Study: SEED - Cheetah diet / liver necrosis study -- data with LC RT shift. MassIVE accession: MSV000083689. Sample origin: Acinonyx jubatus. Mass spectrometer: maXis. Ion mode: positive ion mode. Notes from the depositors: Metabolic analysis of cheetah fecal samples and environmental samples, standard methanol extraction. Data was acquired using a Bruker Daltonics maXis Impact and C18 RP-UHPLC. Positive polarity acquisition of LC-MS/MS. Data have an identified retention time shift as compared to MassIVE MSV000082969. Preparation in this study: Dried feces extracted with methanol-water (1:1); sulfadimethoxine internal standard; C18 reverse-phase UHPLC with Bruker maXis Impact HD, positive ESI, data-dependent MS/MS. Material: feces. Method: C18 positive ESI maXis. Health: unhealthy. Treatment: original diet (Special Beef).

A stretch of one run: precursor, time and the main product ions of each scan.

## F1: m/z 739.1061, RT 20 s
100.0748, 10; 101.0600, 31; 118.0867, 100; 119.0885, 13; 204.0899, 5; 265.0918, 4; 569.1775, 7; 622.0305, 55; 623.0362, 8

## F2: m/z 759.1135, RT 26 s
121.0649, 43; 122.0681, 4; 138.0912, 14; 540.0103, 3; 622.0294, 100; 623.0347, 12; 624.0352, 3

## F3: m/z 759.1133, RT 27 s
121.0652, 47; 122.0685, 3; 138.0922, 22; 140.0684, 3; 539.9991, 2; 622.0300, 100; 623.0320, 16; 624.0424, 3

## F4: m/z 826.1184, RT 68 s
146.0599, 2; 159.0891, 3; 188.0704, 34; 189.0735, 8; 205.0980, 15; 622.0294, 100; 623.0378, 18

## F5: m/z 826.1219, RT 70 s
144.0816, 3; 188.0707, 29; 189.0720, 11; 205.0972, 14; 622.0280, 100; 623.0283, 17; 624.0344, 4

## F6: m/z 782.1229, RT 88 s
144.0806, 100; 145.0824, 7; 161.1080, 19; 622.0311, 20; 739.9597, 4

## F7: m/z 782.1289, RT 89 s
144.0810, 100; 145.0833, 13; 161.1080, 11; 162.1141, 4; 622.0280, 13; 623.0330, 4

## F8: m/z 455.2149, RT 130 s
116.0723, 7; 129.0970, 5; 161.0719, 5; 166.0515, 7; 195.0773, 100; 196.0792, 11; 223.0723, 85; 224.0721, 21; 294.1428, 8; 322.1368, 7

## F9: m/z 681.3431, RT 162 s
96.0445, 7; 126.0548, 59; 127.0383, 6; 138.0549, 63; 144.0658, 82; 145.0686, 9; 168.0659, 30; 175.1096, 6; 177.0586, 7; 185.0936, 11; 186.0762, 96; 187.0820, 13; 203.1026, 11; 204.0869, 100; 205.0887, 9; 255.1481, 7; 284.1613, 8; 309.1982, 6; 352.1994, 38; 369.2251, 12; 389.2037, 7; 567.3233, 8

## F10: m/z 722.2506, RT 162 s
126.0548, 3; 133.0495, 7; 144.0651, 3; 145.0323, 4; 177.0547, 100; 178.0583, 15; 179.0643, 3; 186.0750, 4; 204.0874, 5; 273.0759, 4; 291.0865, 4; 309.0954, 50; 310.1002, 10; 310.1768, 3; 441.1394, 8; 442.1406, 3; 573.1848, 3

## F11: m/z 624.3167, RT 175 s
393.9700, 3; 455.9863, 2; 475.9954, 3; 477.9904, 4; 540.0075, 12; 558.0168, 4; 622.0295, 100

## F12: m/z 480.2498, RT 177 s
70.0644, 5; 86.0962, 11; 128.1076, 6; 130.0881, 5; 132.0780, 6; 136.0766, 7; 159.0903, 10; 167.0812, 5; 173.1288, 100; 174.1310, 10; 184.1071, 5; 185.0930, 8; 201.1233, 19; 212.1016, 8; 226.0823, 5; 243.1082, 6; 299.1336, 4; 316.1617, 10; 333.1942, 10; 340.1620, 11; 427.1937, 5; 444.2310, 6

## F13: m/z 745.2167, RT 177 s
137.0590, 5; 155.0798, 2; 173.0921, 3; 177.0553, 8; 178.0569, 2; 179.0699, 21; 180.0735, 2; 187.1085, 2; 293.1005, 2; 306.0650, 2; 311.1143, 16; 312.1162, 6; 316.0861, 2; 344.1552, 2; 382.1034, 4; 496.6780, 2; 613.1821, 3; 615.1843, 2; 655.1943, 2; 685.1870, 3; 687.2205, 2; 745.2188, 100

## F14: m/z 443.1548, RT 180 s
86.0961, 10; 117.0334, 4; 120.0825, 5; 127.0869, 6; 129.1022, 5; 131.1191, 5; 132.1015, 8; 137.0589, 30; 145.0274, 25; 157.1330, 7; 169.0466, 5; 169.1336, 7; 177.0546, 100; 178.0579, 15; 179.0703, 32; 186.1244, 5; 197.1299, 9; 199.1805, 6; 212.1015, 5; 215.1394, 12; 219.0203, 4; 243.1329, 5

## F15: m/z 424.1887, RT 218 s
120.0818, 3; 124.0755, 13; 125.0776, 2; 138.0916, 3; 180.1012, 100; 181.1043, 16; 189.1287, 2; 193.0967, 2; 210.0542, 2; 303.1679, 16; 304.1787, 2

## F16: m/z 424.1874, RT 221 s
85.0280, 5; 95.0879, 3; 120.0801, 4; 124.0749, 16; 147.1148, 4; 171.1140, 3; 180.1006, 100; 181.1047, 17; 201.1631, 4; 208.0976, 3; 219.1714, 3; 229.1568, 6; 247.1641, 4; 265.1812, 6; 282.0801, 3; 299.1094, 4; 303.0888, 3; 303.1705, 13; 328.2469, 10; 346.2567, 5; 349.2020, 8; 353.1827, 3

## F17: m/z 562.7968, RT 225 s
70.0655, 9; 86.0959, 5; 153.0169, 4; 172.0712, 10; 183.1472, 10; 186.1216, 4; 189.0842, 3; 197.1285, 3; 211.1410, 3; 214.1179, 8; 215.1379, 100; 216.1411, 14; 217.0833, 4; 226.1198, 3; 241.0889, 7; 259.1016, 5; 353.1062, 3; 370.1342, 5; 371.1226, 4; 388.1445, 4; 485.1550, 6; 503.1566, 6

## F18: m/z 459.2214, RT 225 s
124.0747, 14; 139.0495, 3; 157.0603, 7; 170.0896, 2; 180.1011, 100; 181.1042, 17; 187.1438, 4; 241.1328, 3; 244.0950, 7; 246.1085, 2; 272.0917, 3; 290.0992, 15; 291.1061, 2; 303.1684, 16; 304.1709, 5; 334.1369, 2

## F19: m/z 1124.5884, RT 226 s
215.1383, 60; 216.1375, 13; 424.2515, 10; 425.2739, 38; 426.2753, 14; 469.2052, 14; 487.2201, 9; 524.3381, 15; 525.3503, 9; 584.2282, 11; 601.2584, 17; 655.2975, 12; 666.2676, 21; 672.3326, 12; 683.2978, 35; 684.2966, 15; 700.3248, 100; 701.3210, 19; 702.3300, 11; 910.4516, 55; 911.4553, 18; 1124.5892, 92

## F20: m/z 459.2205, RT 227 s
86.0957, 6; 124.0753, 13; 157.0594, 5; 179.0957, 2; 180.1007, 100; 181.1041, 13; 185.1635, 6; 213.1566, 5; 244.0947, 6; 272.0903, 2; 290.1010, 6; 291.1078, 3; 303.1667, 15; 304.1730, 4

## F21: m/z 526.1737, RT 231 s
214.9550, 7; 271.0576, 10; 324.9789, 4; 342.9862, 9; 356.9644, 12; 358.9680, 4; 360.9976, 11; 369.1744, 8; 374.9769, 5; 379.0248, 5; 381.9938, 5; 384.0125, 8; 387.1858, 12; 405.1942, 10; 423.2006, 7; 442.9936, 7; 485.1470, 58; 486.1485, 18; 487.1462, 7; 503.1582, 100; 504.1652, 24; 505.1644, 10

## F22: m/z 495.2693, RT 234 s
85.0281, 23; 93.0708, 4; 126.0209, 52; 144.1015, 10; 162.1123, 6; 163.1476, 22; 181.1574, 21; 199.1679, 12; 209.1523, 6; 227.1620, 18; 245.1729, 16; 283.1883, 19; 284.1947, 5; 288.1582, 5; 311.1821, 9; 316.1551, 24; 334.1645, 11; 369.2708, 13; 370.2556, 100; 371.2604, 25; 372.2636, 4; 495.2675, 91

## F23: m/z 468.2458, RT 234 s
120.0808, 3; 126.0211, 3; 142.0850, 2; 179.0903, 2; 180.0995, 4; 225.1366, 3; 283.1436, 2; 284.1495, 2; 285.1562, 8; 286.1613, 2; 329.1443, 2; 343.0101, 2; 343.1630, 14; 344.1708, 100; 345.1735, 26; 346.1761, 4; 347.1771, 2; 375.1195, 2; 468.2429, 7

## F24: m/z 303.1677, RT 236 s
120.0794, 11; 121.0873, 7; 124.0744, 40; 138.0913, 12; 162.0914, 4; 180.1003, 100; 181.1039, 15; 185.1007, 6; 202.1191, 5; 212.1044, 5; 214.1175, 7; 226.0725, 7; 228.0917, 5; 229.0935, 5; 229.1315, 36; 230.1322, 7; 240.0848, 6; 241.0956, 8; 242.0994, 5; 255.1113, 6; 257.1255, 52; 258.1314, 6

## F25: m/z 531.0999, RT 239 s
126.0215, 2; 142.9352, 2; 148.0031, 3; 227.1392, 3; 253.1564, 2; 255.0629, 8; 274.0391, 4; 277.0451, 100; 278.0479, 23; 279.0493, 3; 279.1744, 2; 283.0407, 5; 317.2254, 3; 335.2339, 11; 336.2365, 5; 353.2454, 3; 460.2426, 6; 478.2574, 4

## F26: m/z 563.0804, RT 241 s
149.0243, 11; 153.0159, 42; 167.0329, 23; 195.0283, 26; 196.0312, 7; 197.0788, 46; 257.0421, 23; 271.0930, 12; 277.0364, 11; 313.1541, 11; 337.2496, 17; 409.1255, 8; 435.1040, 10; 437.1208, 23; 438.1186, 9; 504.2111, 8; 506.2262, 18; 524.2333, 17; 525.2372, 8; 554.2338, 10; 560.2571, 100; 561.2604, 39

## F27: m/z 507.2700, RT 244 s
85.0279, 18; 119.0829, 10; 123.0787, 7; 126.0212, 49; 137.0962, 9; 144.1013, 16; 161.1347, 8; 162.1133, 10; 175.1472, 20; 185.1306, 15; 193.1576, 7; 203.1399, 27; 220.1690, 7; 221.1520, 49; 222.1554, 8; 323.1836, 7; 328.1524, 6; 381.2726, 13; 382.2563, 100; 383.2602, 29; 505.3176, 6; 507.2692, 98

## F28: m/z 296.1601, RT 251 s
96.0800, 11; 110.0601, 46; 124.0754, 100; 125.0821, 46; 126.0895, 7; 136.0753, 24; 164.0702, 42; 165.0735, 6; 180.1022, 11; 181.9789, 5; 211.1220, 36; 212.1277, 13; 225.1380, 20; 226.1433, 6; 239.1523, 6; 269.1297, 12; 270.1347, 15; 271.1422, 15; 282.1354, 9; 283.1432, 19; 285.1580, 58; 286.1609, 13

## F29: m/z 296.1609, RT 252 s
96.0797, 11; 106.0658, 7; 110.0591, 27; 124.0751, 100; 125.0820, 50; 126.0860, 8; 136.0758, 27; 164.0695, 35; 165.0740, 7; 180.0989, 8; 211.1227, 37; 212.1284, 8; 224.1315, 5; 225.1380, 19; 226.1416, 7; 239.1518, 5; 265.1294, 6; 269.1277, 15; 270.1331, 8; 271.1407, 9; 283.1427, 21; 285.1592, 46

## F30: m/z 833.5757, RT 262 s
157.1005, 6; 213.1644, 2; 325.2185, 5; 335.2383, 7; 337.2533, 4; 353.2474, 100; 354.2498, 28; 355.2632, 17; 356.2644, 5; 369.2390, 4; 371.2581, 46; 372.2601, 11; 373.2740, 13; 374.2764, 4; 389.2686, 6; 431.2711, 7

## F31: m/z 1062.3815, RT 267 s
126.0212, 4; 271.0589, 5; 321.2571, 2; 339.2693, 6; 464.2830, 100; 465.2865, 26; 466.2810, 7; 482.2952, 15; 483.2940, 6; 500.3075, 2; 504.2692, 3; 536.2130, 3; 640.1939, 6

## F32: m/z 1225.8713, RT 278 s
337.2546, 3; 355.2650, 83; 356.2683, 22; 357.2715, 3; 373.2755, 100; 374.2789, 27; 375.2819, 4; 391.2859, 23; 392.2895, 6; 781.5644, 2; 799.5744, 7; 800.5779, 4; 817.5850, 12; 818.5884, 6

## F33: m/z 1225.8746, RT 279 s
337.2542, 3; 355.2650, 85; 356.2683, 22; 357.2715, 3; 373.2755, 100; 374.2788, 27; 375.2819, 4; 391.2861, 22; 392.2897, 6; 799.5745, 6; 800.5782, 3; 817.5853, 10; 818.5886, 6

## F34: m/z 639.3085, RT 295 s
124.0791, 5; 209.1293, 7; 223.1107, 5; 289.1580, 5; 301.1574, 87; 302.1628, 15; 303.1382, 14; 328.1449, 12; 329.1537, 23; 371.1618, 9; 385.1825, 7; 401.1730, 11; 402.1837, 5; 413.1761, 24; 414.1796, 6; 429.1693, 100; 430.1735, 34; 431.1844, 79; 432.1876, 22; 516.2408, 55; 517.2424, 18; 639.3071, 33

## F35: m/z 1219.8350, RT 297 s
245.1563, 3; 271.1725, 6; 335.2409, 15; 336.2442, 4; 353.2517, 84; 354.2549, 22; 355.2597, 3; 371.2625, 44; 372.2659, 11; 389.2732, 100; 390.2764, 27; 391.2795, 4; 407.2836, 6; 795.5484, 7; 796.5524, 4; 813.5593, 33; 814.5626, 18; 815.5659, 5

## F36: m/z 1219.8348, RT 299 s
245.1560, 3; 271.1721, 6; 335.2406, 14; 336.2432, 3; 353.2514, 83; 354.2549, 20; 355.2617, 4; 371.2622, 43; 372.2655, 12; 373.2743, 4; 389.2729, 100; 390.2760, 25; 391.2804, 4; 407.2834, 61; 408.2873, 16; 409.2900, 3; 795.5477, 4; 813.5585, 19; 814.5620, 10; 815.5658, 3

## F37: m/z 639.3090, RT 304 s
209.1304, 3; 273.1630, 3; 301.1574, 100; 302.1609, 21; 303.1573, 3; 329.1538, 2; 371.1633, 4; 413.1728, 6; 429.1697, 7; 431.1838, 22; 432.1866, 5; 503.2707, 2; 521.2828, 2; 538.2578, 5; 639.3044, 6

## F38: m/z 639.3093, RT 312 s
180.1024, 4; 271.1405, 4; 289.1551, 6; 301.1569, 100; 302.1581, 22; 303.1724, 10; 327.1325, 5; 329.1509, 6; 339.1360, 4; 357.2775, 5; 372.1580, 4; 403.2059, 4; 411.1832, 4; 413.1754, 11; 429.1704, 10; 430.1834, 4; 431.1835, 56; 432.1824, 14; 433.2010, 5; 511.2024, 7; 533.1905, 4; 639.3121, 5

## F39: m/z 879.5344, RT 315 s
195.1393, 2; 247.1718, 3; 261.1860, 2; 335.2404, 4; 339.2713, 8; 353.2504, 21; 354.2542, 6; 355.2658, 33; 356.2692, 8; 357.2814, 88; 358.2849, 24; 359.2881, 2; 371.2610, 99; 372.2642, 27; 373.2759, 100; 374.2798, 23; 375.2879, 6; 389.2714, 8; 391.2863, 4

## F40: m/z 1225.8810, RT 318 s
337.2557, 3; 355.2668, 79; 356.2699, 25; 357.2729, 3; 373.2776, 100; 374.2807, 43; 375.2834, 6; 391.2878, 12; 392.2912, 3; 781.5681, 4; 782.5722, 2; 799.5784, 13; 800.5820, 7; 817.5894, 34; 818.5924, 22; 819.5956, 6

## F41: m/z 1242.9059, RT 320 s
355.2661, 57; 356.2707, 14; 373.2771, 99; 374.2817, 30; 375.2838, 3; 391.2879, 14; 392.2890, 5; 426.3248, 100; 427.3286, 25; 428.3334, 3; 429.2676, 3; 431.2812, 62; 432.2844, 14; 449.2916, 3; 799.5794, 8; 800.5842, 4; 817.5876, 38; 818.5927, 20; 819.5915, 7; 834.6151, 4; 839.5721, 16; 840.5690, 5

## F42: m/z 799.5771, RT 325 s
141.0192, 23; 159.0291, 8; 163.0616, 14; 177.0403, 7; 177.1644, 6; 203.1808, 15; 215.1820, 7; 217.1969, 8; 219.1763, 9; 355.2658, 100; 356.2708, 27; 370.2490, 6; 373.2751, 37; 374.2788, 8; 387.2567, 8; 405.3532, 8; 423.3648, 65; 424.3688, 24; 425.3721, 6; 441.3754, 56; 442.3797, 19; 599.3984, 9

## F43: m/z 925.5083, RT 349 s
127.0404, 12; 141.0183, 19; 145.0501, 31; 149.1333, 5; 163.0604, 9; 177.1635, 6; 189.1630, 5; 191.1803, 4; 201.1655, 6; 203.1805, 8; 205.1584, 6; 217.1960, 12; 365.3214, 7; 405.3541, 25; 406.3557, 8; 423.3637, 100; 424.3669, 33; 567.4066, 6; 581.3865, 5; 599.3972, 7; 922.0121, 44; 923.0155, 10

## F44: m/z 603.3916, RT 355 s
97.1012, 4; 137.0969, 3; 148.0044, 3; 151.0755, 32; 165.0916, 100; 166.0947, 13; 175.0760, 11; 177.0905, 5; 189.0943, 6; 191.1068, 6; 205.1222, 14; 217.0900, 4; 217.1221, 3; 219.1393, 6; 245.1595, 3; 247.0976, 7; 293.1023, 4; 371.2932, 3; 385.3128, 4; 427.3585, 41; 428.3636, 14; 486.2703, 4

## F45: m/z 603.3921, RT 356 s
148.0052, 3; 151.0761, 33; 153.0912, 3; 160.0844, 3; 163.0747, 4; 165.0920, 100; 166.0945, 11; 167.0978, 2; 175.0753, 6; 179.1118, 3; 191.1073, 8; 205.1253, 13; 217.1263, 3; 219.1387, 7; 233.1592, 2; 293.1098, 3; 341.1263, 3; 356.2712, 3; 427.3582, 29; 428.3620, 14; 429.3684, 4; 504.2750, 3

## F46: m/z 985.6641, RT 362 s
215.1411, 2; 257.2306, 2; 357.2805, 4; 363.3042, 3; 381.3162, 36; 382.3199, 9; 383.3186, 2; 399.3265, 100; 400.3295, 28; 401.3318, 6; 417.3373, 40; 418.3430, 10; 590.2131, 4; 593.3674, 42; 594.3734, 14; 595.3740, 5

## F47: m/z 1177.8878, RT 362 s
339.2694, 6; 357.2802, 100; 358.2835, 27; 359.2864, 4; 375.2905, 19; 376.2939, 5; 393.3010, 2; 767.5836, 3; 785.5941, 17; 786.5978, 9; 787.6015, 3

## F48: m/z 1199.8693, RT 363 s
415.2832, 100; 416.2866, 26; 417.2902, 4; 433.2937, 12; 434.2973, 3; 807.5756, 19; 808.5798, 10; 809.5837, 3

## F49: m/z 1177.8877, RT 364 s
339.2694, 9; 340.2726, 2; 357.2803, 100; 358.2833, 39; 359.2867, 5; 375.2904, 26; 376.2936, 7; 393.3008, 3; 767.5835, 4; 768.5862, 2; 785.5937, 19; 786.5972, 10; 787.6013, 3

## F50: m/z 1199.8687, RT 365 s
413.2675, 5; 415.2832, 100; 416.2867, 26; 417.2899, 4; 433.2937, 12; 434.2969, 3; 807.5757, 16; 808.5785, 9; 809.5828, 2

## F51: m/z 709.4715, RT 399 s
402.2123, 3; 408.2126, 4; 420.2052, 2; 709.4705, 100

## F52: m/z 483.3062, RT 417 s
133.0876, 7; 167.1053, 6; 177.1122, 6; 480.2960, 5; 483.3016, 100

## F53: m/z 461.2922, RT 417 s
133.0873, 9; 177.1184, 8; 289.1628, 6; 458.2829, 14; 458.3329, 6; 458.7879, 6; 459.3291, 18; 461.2922, 100

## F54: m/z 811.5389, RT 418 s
89.0614, 1; 133.0846, 1; 223.1802, 1; 243.2066, 1; 257.2252, 1; 399.3231, 9; 400.3276, 3; 811.5397, 100

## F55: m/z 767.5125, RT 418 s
89.0600, 1; 399.3258, 1; 767.5133, 100

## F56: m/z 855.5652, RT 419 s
399.3308, 5; 479.2288, 12; 479.3197, 8; 481.2348, 6; 723.4852, 7; 855.5618, 100

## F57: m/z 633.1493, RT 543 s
181.0818, 4; 184.8922, 3; 223.0634, 2; 267.1198, 3; 285.0402, 3; 293.1331, 3; 300.0586, 3; 301.0624, 3; 355.0739, 4; 356.0679, 6; 357.0692, 7; 633.1494, 100

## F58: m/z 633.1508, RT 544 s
137.0562, 2; 184.8875, 3; 223.0627, 6; 224.0604, 3; 225.0588, 2; 237.1176, 2; 285.0128, 2; 287.0031, 2; 299.0617, 3; 341.0164, 3; 355.0696, 6; 356.0699, 4; 357.0689, 8; 358.0712, 2; 361.0264, 3; 630.0779, 2; 633.1499, 100

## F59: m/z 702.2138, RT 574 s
73.0468, 21; 167.0568, 11; 221.0816, 11; 223.0628, 37; 225.0462, 30; 227.0436, 11; 281.0517, 21; 285.0096, 21; 297.0829, 17; 299.0609, 46; 300.0681, 15; 341.0208, 19; 355.0693, 100; 356.0735, 44; 357.0729, 16; 359.0305, 48; 360.0269, 25; 361.0259, 15; 371.1016, 22; 372.0995, 13; 429.0895, 32; 430.0858, 15

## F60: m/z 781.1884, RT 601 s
197.0780, 1; 223.0643, 2; 268.9950, 1; 281.0495, 1; 285.0059, 2; 299.0630, 2; 300.0668, 3; 301.0612, 2; 309.1371, 1; 342.0179, 1; 343.0174, 2; 355.0704, 6; 356.0714, 5; 357.0677, 5; 359.0275, 2; 360.0276, 2; 362.0254, 1; 371.1020, 1; 373.1032, 2; 430.0877, 2; 431.0914, 2; 781.1882, 100

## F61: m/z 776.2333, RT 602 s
123.0424, 8; 149.0433, 9; 223.0652, 29; 224.0647, 12; 225.0418, 10; 281.0502, 17; 285.0092, 29; 297.0846, 20; 299.0583, 33; 300.0588, 9; 341.0174, 18; 355.0713, 100; 356.0711, 29; 357.0690, 28; 359.0284, 30; 360.0310, 12; 361.0244, 11; 371.0996, 27; 372.1005, 11; 429.0892, 26; 430.0919, 9; 431.0795, 7

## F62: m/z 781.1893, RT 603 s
181.0786, 2; 223.0664, 4; 237.1077, 2; 281.0520, 3; 287.0103, 3; 299.0622, 6; 300.0609, 4; 341.0216, 2; 343.0184, 3; 355.0707, 12; 356.0724, 5; 357.0669, 8; 360.0247, 3; 369.1510, 2; 371.0961, 3; 374.1098, 2; 395.2077, 3; 430.0923, 3; 431.0727, 2; 447.1189, 2; 781.1868, 100

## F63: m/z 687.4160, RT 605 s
123.0409, 5; 137.0593, 7; 181.0840, 5; 195.1026, 5; 237.1082, 6; 685.3645, 8; 685.4336, 57; 685.5458, 7; 687.4172, 100
